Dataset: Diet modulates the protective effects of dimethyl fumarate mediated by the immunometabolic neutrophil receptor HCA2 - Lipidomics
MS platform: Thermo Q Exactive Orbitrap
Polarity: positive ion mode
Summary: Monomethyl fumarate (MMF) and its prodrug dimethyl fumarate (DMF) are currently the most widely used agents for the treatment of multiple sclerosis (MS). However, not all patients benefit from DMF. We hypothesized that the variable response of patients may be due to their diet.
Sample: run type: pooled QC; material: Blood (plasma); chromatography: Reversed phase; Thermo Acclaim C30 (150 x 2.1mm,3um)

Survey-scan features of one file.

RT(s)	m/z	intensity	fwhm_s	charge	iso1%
71	729.9291	1.1e7	11	2	64
71	1194.6970	6.2e6	20	-	-
74	748.9077	1.3e7	14	2	86
74	870.5196	1.2e7	13	2	83
74	751.9407	1.1e7	13	2	108
74	525.2841	1.1e7	9	-	-
74	630.8557	9.2e6	12	-	-
74	529.3088	8.9e6	9	-	-
74	543.9839	8.0e6	12	-	-
74	481.2582	8.0e6	12	-	-
74	893.0353	7.7e6	12	-	-
74	773.9544	7.4e6	21	2	114
74	795.9690	6.9e6	20	2	141
74	573.6690	6.8e6	7	-	-
74	652.8693	6.1e6	14	2	126
74	914.5461	5.2e6	21	1	65
74	872.9975	4.7e6	14	2	74
74	514.6340	4.6e6	9	-	-
74	893.5365	3.9e6	17	-	-
74	617.3309	3.7e6	14	-	-
74	584.8536	2.8e6	20	-	-
76	806.9601	1.4e7	9	2	65
76	770.9202	1.4e7	14	2	85
76	792.9332	1.4e7	14	2	99
76	935.9772	1.4e7	7	2	57
76	726.8942	1.3e7	14	2	56
76	971.5143	1.3e7	12	2	119
76	693.3334	1.3e7	9	2	132
76	993.5271	1.2e7	9	-	-
76	957.4878	1.0e7	12	-	-
76	814.9473	1.0e7	12	2	89
76	828.9721	9.6e6	12	2	76
76	674.8819	8.5e6	12	2	93
76	1507.8310	8.4e6	14	1	69
76	671.8208	8.3e6	7	-	-
76	858.9725	8.2e6	14	2	62
76	850.9858	7.3e6	14	2	75
76	963.5277	7.3e6	12	-	-
76	1567.8313	7.2e6	12	1	73
76	567.2930	6.3e6	9	-	-
